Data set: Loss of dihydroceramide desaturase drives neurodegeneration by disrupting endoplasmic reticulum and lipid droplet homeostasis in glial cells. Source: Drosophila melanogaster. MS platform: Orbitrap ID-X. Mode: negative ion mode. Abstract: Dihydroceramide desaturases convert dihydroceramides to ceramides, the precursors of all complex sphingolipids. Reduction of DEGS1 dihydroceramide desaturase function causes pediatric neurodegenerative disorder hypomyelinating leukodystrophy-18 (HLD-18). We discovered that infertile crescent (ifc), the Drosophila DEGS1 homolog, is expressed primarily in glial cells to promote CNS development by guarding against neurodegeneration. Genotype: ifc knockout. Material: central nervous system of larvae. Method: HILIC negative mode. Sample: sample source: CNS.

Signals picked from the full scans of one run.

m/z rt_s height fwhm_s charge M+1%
150.056 93 2.0e3 18 - -
158.072 93 2.0e3 18 - -
821.573 93 1.9e3 9 - -
241.108 93 1.8e3 16 - -
121.028 95 1.7e4 7 - -
167.058 95 8.7e3 20 - -
742.543 95 7.5e3 20 - -
112.004 95 7.0e3 13 - -
100.986 95 5.6e3 7 - -
717.530 95 5.4e3 31 1 34
146.966 95 4.3e3 9 - -
144.056 95 4.1e3 20 - -
158.035 95 3.4e3 11 - -
72.993 95 3.4e3 9 - -
105.936 95 3.3e3 7 - -
160.015 95 2.7e3 7 - -
122.024 95 2.4e3 25 - -
118.926 95 2.3e3 13 - -
76.619 95 2.3e3 11 - -
728.560 95 2.2e3 7 - -
142.087 95 2.1e3 7 - -
165.015 96 1.6e4 7 - -
73.504 96 6.0e3 11 - -
339.200 96 5.8e3 9 - -
103.004 96 5.2e3 9 - -
148.051 96 5.1e3 11 - -
132.056 96 4.1e3 13 - -
73.503 96 3.4e3 11 - -
73.616 96 2.1e3 7 - -
161.047 96 2.1e3 12 - -
128.010 96 2.0e3 7 - -
273.076 98 1.9e4 9 - -
116.025 98 1.7e4 16 - -
157.052 98 1.6e4 7 - -
159.031 98 1.0e4 20 - -
297.153 98 6.9e3 18 - -
162.031 98 6.1e3 11 - -
339.927 98 4.5e3 11 - -
122.036 98 4.1e3 23 - -
326.188 98 3.9e3 23 - -
101.981 98 3.2e3 9 - -
146.036 98 3.1e3 13 - -
149.035 98 2.9e3 14 - -
100.926 98 2.2e3 7 - -
173.047 98 2.2e3 9 - -
183.067 98 2.2e3 9 - -
120.028 98 2.0e3 13 - -
184.051 98 1.9e3 16 - -
87.008 100 1.2e4 5 - -
145.050 100 4.6e3 22 - -
176.046 100 3.5e3 9 - -
131.035 100 2.4e3 7 - -
115.920 100 2.2e3 9 - -
127.075 102 6.1e3 11 - -
120.020 102 3.7e3 14 - -
139.051 102 3.2e3 9 - -
170.081 102 2.5e3 9 - -
111.045 102 2.1e3 29 - -
157.040 102 1.9e3 29 - -
171.064 104 2.1e4 9 - -
91.021 104 1.9e4 11 - -
325.185 104 1.7e4 18 - -
141.020 104 1.6e4 29 - -
130.041 104 1.1e4 20 - -
96.009 104 9.5e3 22 - -
181.052 104 6.5e3 21 - -
137.035 104 5.8e3 18 - -
114.056 104 4.7e3 11 - -
72.993 104 4.6e3 16 - -
158.036 104 4.4e3 12 - -
162.067 104 4.2e3 14 - -
107.024 104 4.1e3 27 - -
99.045 104 4.1e3 23 - -
135.056 104 3.9e3 12 - -
241.996 104 3.8e3 18 - -
162.982 104 3.8e3 14 - -
239.140 104 3.7e3 12 - -
156.057 104 3.5e3 27 - -
94.005 104 3.2e3 25 - -
138.030 104 3.1e3 16 - -
176.071 104 3.0e3 16 - -
177.076 104 2.9e3 9 - -
259.119 104 2.9e3 34 - -
163.026 104 2.8e3 9 - -
242.176 104 2.6e3 143 - -
317.160 104 2.3e3 27 - -
155.035 104 2.3e3 25 - -
92.033 104 2.2e3 11 - -
182.036 104 2.2e3 32 - -
100.004 104 2.0e3 63 - -
99.926 105 2.4e4 16 - -
107.025 105 2.4e4 20 - -
116.025 105 2.3e4 7 - -
237.125 105 2.1e4 14 1 14
163.033 105 2.0e4 9 - -
95.025 105 1.9e4 20 - -
117.929 105 1.8e4 14 - -
137.940 105 1.7e4 16 - -
106.041 105 1.6e4 21 - -
68.013 105 1.5e4 7 - -
311.169 105 1.3e4 18 - -
96.970 105 1.3e4 20 - -
148.051 105 1.2e4 9 - -
288.779 105 1.1e4 12 - -
120.057 105 1.1e4 21 - -
103.004 105 1.1e4 9 - -
85.004 105 9.9e3 20 - -
133.041 105 9.7e3 11 - -
136.943 105 8.9e3 14 - -
171.068 105 8.4e3 12 - -
110.025 105 7.4e3 14 - -
122.025 105 7.3e3 9 - -
112.051 105 7.2e3 25 - -
118.041 105 7.1e3 11 - -
145.051 105 7.1e3 11 - -
339.200 105 7.1e3 21 - -
109.942 105 6.2e3 18 - -
168.050 105 6.0e3 38 - -
90.009 105 5.9e3 25 - -
132.056 105 5.7e3 9 - -
248.080 105 5.6e3 21 - -
119.024 105 5.4e3 23 - -
118.927 105 5.4e3 12 - -
108.020 105 5.2e3 32 - -
142.041 105 5.1e3 29 - -
110.940 105 5.1e3 27 - -
84.009 105 5.0e3 9 - -
98.967 105 4.8e3 11 - -
238.109 105 4.7e3 21 - -
190.073 105 4.5e3 12 - -
118.051 105 4.4e3 11 - -
99.925 105 4.3e3 23 - -
176.047 105 4.1e3 11 - -
116.024 105 3.9e3 25 - -
183.068 105 3.8e3 11 - -
147.029 105 3.8e3 14 - -
170.082 105 3.5e3 12 - -
277.130 105 3.5e3 16 - -
187.061 105 3.5e3 12 - -
94.005 105 3.4e3 38 - -
153.067 105 3.3e3 11 - -
217.108 105 3.3e3 16 - -
87.003 105 3.2e3 14 - -
68.996 105 3.1e3 25 - -
231.087 105 3.1e3 18 - -
290.776 105 2.9e3 12 - -
265.148 105 2.8e3 36 - -
135.020 105 2.8e3 23 - -
199.061 105 2.7e3 14 - -
201.077 105 2.7e3 11 - -
81.046 105 2.6e3 5 - -
139.938 105 2.6e3 11 - -
243.087 105 2.5e3 21 - -
145.040 105 2.5e3 18 - -
131.036 105 2.4e3 14 - -
111.937 105 2.2e3 14 - -
168.020 105 2.2e3 29 - -
179.046 105 2.0e3 18 - -
174.067 105 1.8e3 16 - -
139.051 107 1.3e4 5 - -
194.082 107 1.2e4 7 - -
153.030 107 1.1e4 14 - -
116.035 107 6.5e3 16 - -
166.051 107 6.4e3 54 - -
134.036 107 6.1e3 7 - -
138.019 107 5.6e3 7 - -
94.030 107 5.3e3 18 - -
152.046 107 4.9e3 9 - -
136.015 107 4.6e3 7 - -
156.066 107 3.9e3 12 - -
199.025 107 3.5e3 7 - -
151.051 107 3.3e3 16 - -
123.020 107 3.2e3 20 - -
215.093 107 3.1e3 20 - -
150.056 107 3.0e3 16 - -
245.103 107 2.8e3 21 - -
241.072 107 2.8e3 25 - -
273.134 107 2.1e3 16 - -
150.067 107 2.1e3 36 - -
143.025 107 2.1e3 38 - -
182.988 107 1.9e3 36 - -
97.029 107 1.8e3 27 - -
85.029 109 1.9e4 77 - -
73.029 109 1.6e4 7 - -
172.063 109 1.2e4 9 - -
125.035 109 1.2e4 7 - -
130.051 109 1.1e4 5 - -
101.024 109 1.0e4 7 - -
456.241 109 1.0e4 7 - -
147.056 109 9.1e3 7 - -
129.056 109 8.5e3 12 - -
99.009 109 7.5e3 9 - -
74.991 109 7.4e3 9 - -
87.045 109 7.1e3 12 - -
173.045 109 6.9e3 12 - -
188.045 109 6.7e3 14 - -
146.046 109 6.3e3 9 - -
133.050 109 6.1e3 9 - -
93.034 109 5.8e3 7 - -
160.061 109 5.6e3 11 - -
